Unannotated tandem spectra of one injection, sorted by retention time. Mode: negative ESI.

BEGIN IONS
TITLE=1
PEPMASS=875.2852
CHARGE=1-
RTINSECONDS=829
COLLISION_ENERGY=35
665.217 100
371.430 26
683.315 23
END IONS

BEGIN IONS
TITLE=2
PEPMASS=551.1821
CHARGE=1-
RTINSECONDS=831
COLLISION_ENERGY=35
208.985 100
END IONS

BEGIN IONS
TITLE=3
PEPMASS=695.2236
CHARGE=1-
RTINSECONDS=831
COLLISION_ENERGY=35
503.272 100
353.166 25
485.196 2
604.262 1
END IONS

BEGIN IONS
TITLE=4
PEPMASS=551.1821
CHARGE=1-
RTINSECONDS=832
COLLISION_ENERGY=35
208.996 100
END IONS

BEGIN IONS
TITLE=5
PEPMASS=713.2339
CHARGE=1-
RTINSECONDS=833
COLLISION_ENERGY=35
209.126 100
503.243 61
END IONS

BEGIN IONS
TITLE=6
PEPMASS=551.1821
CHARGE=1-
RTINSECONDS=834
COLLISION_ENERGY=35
209.032 100
END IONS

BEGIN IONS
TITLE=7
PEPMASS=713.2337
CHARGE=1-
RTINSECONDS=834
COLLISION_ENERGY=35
209.058 100
503.169 65
END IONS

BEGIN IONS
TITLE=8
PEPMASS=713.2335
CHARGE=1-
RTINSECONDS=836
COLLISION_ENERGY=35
209.052 100
503.240 62
END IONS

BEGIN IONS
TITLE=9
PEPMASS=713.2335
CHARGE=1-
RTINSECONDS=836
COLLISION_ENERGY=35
209.020 100
503.177 55
504.218 4
210.131 3
END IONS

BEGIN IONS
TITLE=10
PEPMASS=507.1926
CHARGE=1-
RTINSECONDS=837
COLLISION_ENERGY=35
209.063 100
158.856 10
489.440 5
371.102 4
459.171 3
193.192 3
378.329 3
327.384 1
463.043 1
345.088 1
156.869 1
259.289 1
END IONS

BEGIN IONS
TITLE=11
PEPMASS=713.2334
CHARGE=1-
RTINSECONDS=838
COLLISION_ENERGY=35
209.031 100
503.277 63
END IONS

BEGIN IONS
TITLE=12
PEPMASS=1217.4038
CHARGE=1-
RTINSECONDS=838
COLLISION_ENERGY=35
1173.628 100
END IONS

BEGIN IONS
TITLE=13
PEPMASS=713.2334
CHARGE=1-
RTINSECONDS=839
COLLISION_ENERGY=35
671.477 100
653.212 74
END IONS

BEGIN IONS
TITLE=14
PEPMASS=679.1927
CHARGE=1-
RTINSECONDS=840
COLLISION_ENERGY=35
349.801 100
337.283 54
355.361 38
295.212 28
427.128 23
661.444 21
END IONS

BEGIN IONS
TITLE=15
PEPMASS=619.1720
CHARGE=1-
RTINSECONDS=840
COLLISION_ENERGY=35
429.169 100
587.232 95
543.231 59
471.198 34
601.283 30
525.265 9
411.128 9
453.141 6
575.316 5
569.207 5
317.264 2
321.149 2
361.217 2
507.276 2
END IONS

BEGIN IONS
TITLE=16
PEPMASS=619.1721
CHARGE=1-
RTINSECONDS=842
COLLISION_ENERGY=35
587.170 100
429.169 90
543.207 60
471.297 36
601.155 26
525.310 9
411.157 7
453.326 7
569.181 5
575.350 4
317.204 2
507.334 2
493.314 2
321.191 1
END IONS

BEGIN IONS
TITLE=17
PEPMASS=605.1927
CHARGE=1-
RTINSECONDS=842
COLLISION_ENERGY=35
573.162 100
265.189 17
283.136 16
415.160 16
397.304 9
317.231 6
511.276 5
214.994 4
587.291 4
544.271 3
329.213 3
545.194 3
529.355 3
485.212 3
END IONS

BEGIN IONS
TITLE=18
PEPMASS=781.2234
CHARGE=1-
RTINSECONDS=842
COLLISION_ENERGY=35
508.320 100
763.424 86
601.327 72
524.636 68
741.739 56
737.125 49
544.304 40
749.145 35
605.394 33
591.533 25
END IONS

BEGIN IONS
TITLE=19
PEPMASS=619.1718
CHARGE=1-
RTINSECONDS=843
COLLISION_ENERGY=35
587.178 100
429.109 93
543.158 64
471.155 33
601.221 32
525.214 10
411.231 7
569.311 5
453.224 5
575.271 5
493.268 3
317.137 2
361.181 2
507.223 2
END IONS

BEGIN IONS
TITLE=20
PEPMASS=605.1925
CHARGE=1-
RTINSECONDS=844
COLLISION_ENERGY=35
573.281 100
415.156 16
265.077 15
283.086 13
397.255 7
317.212 7
587.309 5
544.211 5
329.167 5
214.996 4
511.248 4
529.185 3
247.027 3
263.079 3
END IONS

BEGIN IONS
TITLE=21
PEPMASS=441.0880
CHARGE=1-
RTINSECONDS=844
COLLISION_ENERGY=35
379.137 100
397.181 85
174.973 35
193.023 27
243.035 6
423.150 3
393.207 3
265.080 3
304.165 2
422.257 2
337.382 2
131.169 1
254.055 1
272.234 1
END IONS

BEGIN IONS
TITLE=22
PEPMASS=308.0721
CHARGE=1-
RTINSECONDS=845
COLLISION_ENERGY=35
272.093 100
254.035 86
290.043 64
179.109 15
162.055 11
143.115 9
128.109 8
210.149 5
273.077 3
255.121 3
289.022 3
242.177 2
214.998 2
247.216 2
END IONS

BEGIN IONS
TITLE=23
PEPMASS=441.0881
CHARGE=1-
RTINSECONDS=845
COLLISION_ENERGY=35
397.160 100
379.173 96
175.016 28
193.099 18
243.124 5
234.981 4
220.835 3
254.276 3
374.139 2
264.834 2
272.026 1
209.955 1
308.124 1
336.746 1
END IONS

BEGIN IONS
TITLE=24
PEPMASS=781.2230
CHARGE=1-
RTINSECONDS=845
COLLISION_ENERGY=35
749.167 100
619.343 39
706.629 23
548.192 18
591.490 18
266.187 17
601.186 16
586.868 15
246.068 13
245.258 12
456.305 11
529.492 10
633.736 9
689.001 9
END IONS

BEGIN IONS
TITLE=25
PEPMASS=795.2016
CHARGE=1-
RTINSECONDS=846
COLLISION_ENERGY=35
605.277 100
763.128 84
777.276 77
321.316 55
705.193 51
306.263 30
751.503 27
661.266 26
303.358 25
735.232 23
535.398 21
695.367 21
719.375 21
543.520 19
END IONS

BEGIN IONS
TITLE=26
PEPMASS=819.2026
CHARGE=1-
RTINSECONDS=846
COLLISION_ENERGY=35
605.317 100
643.158 30
801.564 5
720.362 5
627.312 4
732.320 4
470.971 4
637.247 3
783.518 3
612.322 3
274.999 2
651.074 2
463.057 2
513.234 2
END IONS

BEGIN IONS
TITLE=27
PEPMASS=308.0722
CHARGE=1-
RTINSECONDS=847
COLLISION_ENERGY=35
272.088 100
254.089 97
290.093 65
179.034 19
162.006 11
143.038 10
128.094 9
210.122 5
289.160 4
255.156 3
273.164 2
171.128 2
215.026 2
185.072 2
END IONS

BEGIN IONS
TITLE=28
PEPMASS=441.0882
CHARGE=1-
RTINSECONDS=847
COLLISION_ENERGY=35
397.161 100
379.170 96
175.030 49
193.094 25
264.805 9
243.168 6
423.187 5
337.023 3
160.921 3
381.142 2
235.061 2
306.049 2
272.141 1
343.340 1
END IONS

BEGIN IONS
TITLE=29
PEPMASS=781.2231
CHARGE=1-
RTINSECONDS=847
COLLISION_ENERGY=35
643.225 100
721.205 66
763.209 54
395.008 53
619.532 43
472.153 42
280.259 37
603.076 35
749.198 35
717.898 28
284.095 23
459.443 20
706.991 20
739.391 20
END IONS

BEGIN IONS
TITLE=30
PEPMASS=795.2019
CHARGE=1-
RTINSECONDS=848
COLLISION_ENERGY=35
635.133 100
585.270 93
777.391 93
619.112 82
723.266 72
615.330 61
735.457 56
413.228 55
657.286 55
651.435 45
751.568 45
321.194 43
731.211 39
448.082 38
END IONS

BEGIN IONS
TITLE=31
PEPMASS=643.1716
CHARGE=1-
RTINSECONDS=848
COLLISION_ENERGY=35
625.133 100
539.251 38
479.235 21
497.210 12
303.094 10
321.114 7
437.101 3
346.210 2
217.013 1
END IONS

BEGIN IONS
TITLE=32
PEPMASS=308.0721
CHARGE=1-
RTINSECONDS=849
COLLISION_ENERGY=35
272.125 100
254.101 91
290.003 66
179.047 20
162.065 12
128.035 10
143.075 10
210.081 6
273.195 4
255.070 3
215.071 2
185.114 1
197.151 1
242.054 1
END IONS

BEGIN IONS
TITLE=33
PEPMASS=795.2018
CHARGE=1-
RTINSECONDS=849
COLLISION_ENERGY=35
777.359 100
489.511 78
666.006 47
619.240 46
659.209 45
471.170 44
585.387 41
730.939 38
643.392 36
649.801 36
481.367 31
337.133 28
605.391 26
691.126 25
END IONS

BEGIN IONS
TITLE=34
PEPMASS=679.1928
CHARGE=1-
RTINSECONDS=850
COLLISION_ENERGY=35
503.226 100
337.153 75
335.213 51
383.187 44
411.093 38
308.383 29
345.412 27
642.079 23
253.219 22
295.137 20
479.323 16
281.026 16
346.388 15
377.258 15
END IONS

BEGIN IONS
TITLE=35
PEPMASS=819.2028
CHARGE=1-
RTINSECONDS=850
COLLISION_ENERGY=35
605.328 100
643.063 12
628.121 5
456.109 4
619.225 4
785.355 4
421.146 2
759.015 2
775.026 2
END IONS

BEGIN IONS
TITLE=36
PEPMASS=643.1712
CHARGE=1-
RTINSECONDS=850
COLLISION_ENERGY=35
625.079 100
539.157 41
479.103 26
497.221 15
303.111 14
321.090 8
437.170 2
346.147 1
217.088 1
END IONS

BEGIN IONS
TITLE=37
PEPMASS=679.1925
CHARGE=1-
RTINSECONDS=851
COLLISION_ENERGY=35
503.187 100
402.679 44
634.629 34
335.326 26
411.157 24
517.454 23
329.179 22
337.366 20
371.043 20
661.156 19
551.277 18
660.200 18
381.102 18
533.381 16
END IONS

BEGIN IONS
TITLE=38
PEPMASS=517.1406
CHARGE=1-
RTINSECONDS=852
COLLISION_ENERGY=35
430.012 100
337.140 92
382.996 84
381.398 77
499.462 76
457.398 40
473.701 37
359.377 33
296.899 29
329.242 23
480.820 23
175.140 17
END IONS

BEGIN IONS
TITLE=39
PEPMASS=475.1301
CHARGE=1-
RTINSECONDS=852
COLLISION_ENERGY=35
457.292 100
337.284 74
299.096 49
385.111 45
261.283 31
415.192 24
431.236 14
175.172 14
205.118 13
281.169 13
286.077 12
427.035 11
237.057 10
369.230 7
END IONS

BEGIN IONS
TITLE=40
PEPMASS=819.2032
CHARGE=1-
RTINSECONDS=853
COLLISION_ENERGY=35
605.278 100
643.301 10
700.659 5
641.983 4
765.274 3
699.975 2
613.122 2
603.379 2
477.115 2
577.122 2
625.235 2
END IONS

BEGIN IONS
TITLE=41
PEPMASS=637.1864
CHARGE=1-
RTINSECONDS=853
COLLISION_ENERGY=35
295.204 100
337.086 10
346.191 2
618.930 2
388.954 2
427.141 2
507.844 1
503.278 1
277.094 1
337.687 1
539.127 1
593.153 1
261.114 1
END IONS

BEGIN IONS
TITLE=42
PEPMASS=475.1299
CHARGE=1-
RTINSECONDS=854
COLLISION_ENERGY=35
337.038 100
457.272 88
385.230 82
298.911 42
221.100 24
414.922 22
261.035 20
387.000 18
303.018 15
431.315 12
439.353 11
244.055 10
369.197 9
313.111 9
END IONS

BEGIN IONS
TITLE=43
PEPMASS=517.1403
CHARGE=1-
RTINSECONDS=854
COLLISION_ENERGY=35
294.798 100
367.078 90
219.145 89
469.160 82
419.214 73
430.024 72
327.272 62
191.207 59
401.948 51
499.288 51
314.143 46
427.436 45
175.108 43
383.005 40
END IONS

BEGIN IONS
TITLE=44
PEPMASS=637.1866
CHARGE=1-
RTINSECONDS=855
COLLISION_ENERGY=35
295.190 100
337.122 10
389.280 5
593.089 4
584.982 2
452.194 2
329.724 1
345.948 1
293.259 1
503.013 1
362.876 1
END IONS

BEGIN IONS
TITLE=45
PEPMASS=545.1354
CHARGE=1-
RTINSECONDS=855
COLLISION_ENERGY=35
203.074 100
368.861 9
526.653 7
527.457 5
411.218 4
503.156 4
422.982 4
485.271 4
350.781 4
346.173 3
443.834 3
372.950 3
207.189 3
279.049 2
END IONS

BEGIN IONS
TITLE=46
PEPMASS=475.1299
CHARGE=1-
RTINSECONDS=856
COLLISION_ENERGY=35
337.251 100
457.069 76
385.379 44
299.050 22
439.006 16
459.661 15
393.191 13
384.747 11
359.055 11
355.042 10
243.181 10
312.170 10
397.481 9
279.072 9
END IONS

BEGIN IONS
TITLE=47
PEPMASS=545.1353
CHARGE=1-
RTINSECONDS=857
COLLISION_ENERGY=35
202.989 100
503.252 13
527.352 6
411.048 4
237.285 2
259.242 2
365.036 2
247.246 2
429.320 1
473.090 1
455.448 1
464.134 1
203.861 1
159.138 1
END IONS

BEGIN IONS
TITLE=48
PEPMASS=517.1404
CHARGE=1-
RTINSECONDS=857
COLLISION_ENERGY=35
499.086 100
355.201 74
430.207 55
293.218 51
428.735 49
290.068 36
254.206 34
235.105 31
300.826 26
458.068 26
327.120 24
307.240 22
397.432 22
342.367 18
END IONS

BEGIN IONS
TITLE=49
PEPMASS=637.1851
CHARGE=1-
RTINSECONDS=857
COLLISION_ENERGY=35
295.190 100
337.252 7
461.147 3
433.105 3
346.114 1
539.604 1
338.966 1
618.086 1
END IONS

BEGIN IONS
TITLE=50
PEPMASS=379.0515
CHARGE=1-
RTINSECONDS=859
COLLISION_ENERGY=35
318.889 100
133.029 42
341.081 35
192.963 34
203.015 26
241.154 17
361.017 11
217.072 9
343.271 9
135.009 8
300.818 8
345.223 6
115.037 5
285.182 5
END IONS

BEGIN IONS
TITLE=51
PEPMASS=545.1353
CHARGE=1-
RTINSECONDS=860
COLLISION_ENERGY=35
203.052 100
204.100 91
341.981 39
346.280 20
412.324 13
446.353 11
510.076 7
503.299 6
185.913 5
304.343 5
485.025 5
430.377 5
352.239 4
301.164 4
END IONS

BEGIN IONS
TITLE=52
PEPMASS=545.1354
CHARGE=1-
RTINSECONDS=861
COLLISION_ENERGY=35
203.105 100
204.071 64
342.000 21
356.801 16
527.118 16
401.718 15
459.121 13
412.119 11
311.336 10
241.204 10
473.807 10
340.214 9
327.234 9
404.011 8
END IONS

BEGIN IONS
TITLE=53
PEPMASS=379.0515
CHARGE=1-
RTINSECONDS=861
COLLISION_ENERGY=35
318.951 100
202.988 69
341.189 60
361.089 36
133.029 34
241.092 22
192.942 17
214.154 13
335.206 12
207.092 8
343.274 7
333.098 5
204.928 4
291.054 4
END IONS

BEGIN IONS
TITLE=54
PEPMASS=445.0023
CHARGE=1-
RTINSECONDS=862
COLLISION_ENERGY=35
203.082 100
427.136 1
END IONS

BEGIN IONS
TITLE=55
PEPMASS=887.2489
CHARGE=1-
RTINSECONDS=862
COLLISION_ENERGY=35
645.158 100
683.110 10
607.333 2
413.201 2
573.272 2
453.304 2
643.407 1
395.117 1
645.766 1
642.791 1
END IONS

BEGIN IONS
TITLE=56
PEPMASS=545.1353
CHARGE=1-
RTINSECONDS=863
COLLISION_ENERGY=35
202.955 100
342.099 66
204.089 42
527.573 26
351.254 18
317.023 12
486.357 12
357.050 11
449.502 9
200.891 9
461.688 8
383.166 8
456.019 8
429.240 8
END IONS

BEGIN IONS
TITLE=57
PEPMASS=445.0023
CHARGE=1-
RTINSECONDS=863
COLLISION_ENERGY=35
202.984 100
427.158 1
240.932 1
END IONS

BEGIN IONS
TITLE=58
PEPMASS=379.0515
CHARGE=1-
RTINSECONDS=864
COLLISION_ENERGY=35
319.008 100
341.243 94
203.043 58
361.121 35
132.970 21
204.946 16
240.999 13
343.246 12
127.969 12
192.901 11
360.284 7
227.769 7
344.398 7
244.969 6
END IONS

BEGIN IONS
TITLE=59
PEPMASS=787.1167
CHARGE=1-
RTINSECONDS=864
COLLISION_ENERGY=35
445.028 100
315.152 42
521.105 27
427.105 26
768.892 17
583.002 9
598.971 9
619.124 9
683.046 9
649.396 8
667.053 7
610.164 6
499.156 5
452.027 4
END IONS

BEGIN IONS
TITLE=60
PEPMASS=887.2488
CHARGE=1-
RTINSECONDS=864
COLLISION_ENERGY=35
645.192 100
585.000 3
683.213 3
621.212 3
869.488 2
801.068 2
646.754 1
549.282 1
END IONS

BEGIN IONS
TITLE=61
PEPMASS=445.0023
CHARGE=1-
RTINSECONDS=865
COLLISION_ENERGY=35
202.995 100
427.044 1
241.040 1
END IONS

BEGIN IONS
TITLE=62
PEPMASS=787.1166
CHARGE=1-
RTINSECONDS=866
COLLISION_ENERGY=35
444.968 100
426.918 66
687.434 17
618.698 14
616.184 13
570.042 12
315.058 10
683.063 10
544.287 9
743.317 9
521.203 8
241.251 7
582.112 5
769.340 5
END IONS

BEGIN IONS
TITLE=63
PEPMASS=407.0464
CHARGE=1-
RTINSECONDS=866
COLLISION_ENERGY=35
203.031 100
389.217 3
278.049 3
267.782 3
273.149 2
269.239 2
216.884 2
359.088 1
345.073 1
271.323 1
252.977 1
317.151 1
318.793 1
END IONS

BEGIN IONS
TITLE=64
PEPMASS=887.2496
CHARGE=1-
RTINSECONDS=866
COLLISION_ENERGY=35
645.287 100
395.127 3
585.191 2
789.757 2
555.308 1
479.367 1
END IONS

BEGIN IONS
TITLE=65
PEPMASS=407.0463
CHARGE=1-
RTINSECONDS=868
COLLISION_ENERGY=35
203.058 100
345.750 6
389.017 4
331.205 3
325.066 2
259.026 2
318.116 2
363.317 2
291.209 1
347.300 1
344.846 1
332.271 1
END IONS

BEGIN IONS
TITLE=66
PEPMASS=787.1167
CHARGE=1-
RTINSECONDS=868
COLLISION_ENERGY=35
445.120 100
427.072 54
768.195 12
520.860 8
514.452 7
641.203 5
769.209 5
696.541 5
428.301 5
315.001 4
686.220 4
444.136 4
582.480 4
END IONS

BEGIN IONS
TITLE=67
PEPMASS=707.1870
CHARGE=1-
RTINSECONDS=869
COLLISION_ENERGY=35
203.097 100
502.928 30
557.098 10
689.543 7
445.286 7
499.068 6
465.233 5
670.542 5
527.458 4
459.218 4
662.891 4
607.176 4
535.349 3
688.226 3
END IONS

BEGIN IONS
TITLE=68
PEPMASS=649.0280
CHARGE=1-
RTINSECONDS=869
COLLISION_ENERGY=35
445.017 100
588.135 31
606.300 22
426.976 21
607.344 20
512.286 12
379.778 10
630.388 8
598.324 8
516.278 8
617.502 8
396.819 7
574.341 6
455.296 6
END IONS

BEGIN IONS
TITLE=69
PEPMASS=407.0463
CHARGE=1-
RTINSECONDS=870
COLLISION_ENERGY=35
203.089 100
389.021 4
346.089 2
387.793 1
269.261 1
175.000 1
275.126 1
308.828 1
287.184 1
228.953 1
END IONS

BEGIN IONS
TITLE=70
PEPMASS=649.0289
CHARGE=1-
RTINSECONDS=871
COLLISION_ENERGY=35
445.090 100
606.316 50
588.199 44
426.945 36
630.541 23
607.159 18
444.339 13
631.187 12
415.279 12
605.153 11
616.294 9
472.049 8
265.239 7
381.248 7
END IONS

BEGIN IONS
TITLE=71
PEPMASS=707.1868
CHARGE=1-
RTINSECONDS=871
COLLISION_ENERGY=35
203.023 100
663.085 15
503.031 15
688.404 11
620.954 7
322.212 5
691.210 4
339.204 4
425.420 3
444.991 2
482.902 2
612.382 2
499.129 2
END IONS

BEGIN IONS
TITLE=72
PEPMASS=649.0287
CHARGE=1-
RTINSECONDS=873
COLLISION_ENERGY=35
445.093 100
427.007 36
607.364 19
606.209 16
589.196 15
588.358 14
631.008 13
616.317 13
397.305 9
472.100 8
340.173 7
202.959 5
415.759 5
514.908 5
END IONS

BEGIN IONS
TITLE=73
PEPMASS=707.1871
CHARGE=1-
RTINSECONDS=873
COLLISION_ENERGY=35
203.120 100
503.225 14
466.930 14
502.113 10
383.288 10
688.828 7
662.098 7
675.116 6
527.047 6
464.235 5
365.222 5
379.839 4
607.285 4
606.114 4
END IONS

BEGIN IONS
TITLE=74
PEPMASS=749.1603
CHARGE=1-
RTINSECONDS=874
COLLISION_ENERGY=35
545.025 100
483.069 58
645.139 14
285.181 13
640.237 12
696.588 12
625.342 11
525.808 10
499.217 10
569.115 8
507.108 7
END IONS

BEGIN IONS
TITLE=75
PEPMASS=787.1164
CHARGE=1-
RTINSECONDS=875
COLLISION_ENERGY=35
445.095 100
427.390 99
581.818 90
769.534 78
446.126 58
314.972 55
316.171 43
690.102 32
582.944 30
495.873 19
END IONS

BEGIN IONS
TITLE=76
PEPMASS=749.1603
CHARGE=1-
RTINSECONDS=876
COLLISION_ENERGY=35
482.881 100
544.943 82
497.100 40
686.634 38
651.013 31
731.249 24
613.286 18
625.069 16
440.303 16
730.430 14
626.712 10
END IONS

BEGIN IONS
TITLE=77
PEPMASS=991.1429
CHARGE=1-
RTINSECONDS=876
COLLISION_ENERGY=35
891.135 100
972.356 74
END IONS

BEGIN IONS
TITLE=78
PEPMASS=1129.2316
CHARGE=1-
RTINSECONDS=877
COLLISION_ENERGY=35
887.276 100
1110.842 100
924.886 80
END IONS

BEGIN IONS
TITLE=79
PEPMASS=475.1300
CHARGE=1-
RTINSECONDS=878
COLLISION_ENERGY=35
457.033 100
459.376 28
439.233 20
385.128 19
337.351 17
315.063 15
395.377 15
367.656 12
280.225 8
279.056 8
346.835 7
359.175 7
339.072 7
370.948 7
END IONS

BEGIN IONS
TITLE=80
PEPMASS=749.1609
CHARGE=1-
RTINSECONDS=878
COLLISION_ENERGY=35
482.854 100
567.136 22
648.245 19
506.906 14
441.377 7
END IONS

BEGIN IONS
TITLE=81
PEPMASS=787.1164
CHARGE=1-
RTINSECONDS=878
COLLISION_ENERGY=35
446.046 100
428.095 90
584.211 88
444.870 61
383.070 47
240.975 36
313.111 20
426.726 15
END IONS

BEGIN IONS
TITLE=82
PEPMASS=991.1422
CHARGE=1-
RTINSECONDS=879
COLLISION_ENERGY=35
786.766 100
408.912 71
END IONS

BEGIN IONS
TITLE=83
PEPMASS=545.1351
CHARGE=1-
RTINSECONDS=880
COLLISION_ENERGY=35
203.039 100
340.942 1
END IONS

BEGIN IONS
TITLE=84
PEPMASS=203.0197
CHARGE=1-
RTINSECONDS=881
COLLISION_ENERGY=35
97.043 100
141.058 77
115.007 39
69.054 36
184.915 18
159.056 14
87.053 12
129.012 11
72.943 10
79.028 5
116.925 4
113.026 4
111.058 3
99.001 3
END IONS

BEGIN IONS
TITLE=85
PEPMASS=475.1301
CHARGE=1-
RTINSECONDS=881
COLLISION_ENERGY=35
271.111 100
385.189 75
171.196 40
439.294 38
429.216 34
254.265 29
459.556 29
375.384 24
306.301 24
342.052 23
261.133 22
202.814 20
END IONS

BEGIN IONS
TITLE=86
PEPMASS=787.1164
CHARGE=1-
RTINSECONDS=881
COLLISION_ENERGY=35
446.016 100
445.141 79
769.676 47
427.088 45
481.328 23
315.141 21
462.134 21
428.091 16
444.284 16
END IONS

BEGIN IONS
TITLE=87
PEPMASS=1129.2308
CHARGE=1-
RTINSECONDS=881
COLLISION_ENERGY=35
925.043 100
997.359 39
703.342 34
END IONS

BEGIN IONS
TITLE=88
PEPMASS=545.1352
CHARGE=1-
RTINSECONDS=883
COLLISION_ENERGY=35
203.109 100
END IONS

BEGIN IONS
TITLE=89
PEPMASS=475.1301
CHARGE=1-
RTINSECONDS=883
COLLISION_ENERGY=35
457.194 100
337.116 30
456.297 24
459.434 22
301.259 20
298.936 19
212.034 11
415.103 10
397.073 7
341.343 5
END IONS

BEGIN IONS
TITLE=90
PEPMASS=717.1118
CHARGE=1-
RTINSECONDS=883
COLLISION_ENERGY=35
375.105 100
315.068 19
613.096 11
698.555 11
619.286 10
582.882 9
699.352 9
513.197 8
451.205 8
337.355 6
536.906 6
240.994 6
202.835 5
395.183 4
END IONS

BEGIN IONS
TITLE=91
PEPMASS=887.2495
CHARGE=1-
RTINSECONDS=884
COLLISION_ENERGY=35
646.126 100
646.746 27
768.432 10
489.800 8
546.036 7
683.719 7
END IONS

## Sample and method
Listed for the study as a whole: Petroselinum crispum, blank sample
MS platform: LTQ-FT (Thermo Fisher Scientific)
Run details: tissue: shoot; treatment: greenhouse grown, 34S labeled; cultivar: Paramount; organism: Petroselinum crispum
Title: LC-MS analysis of parsley
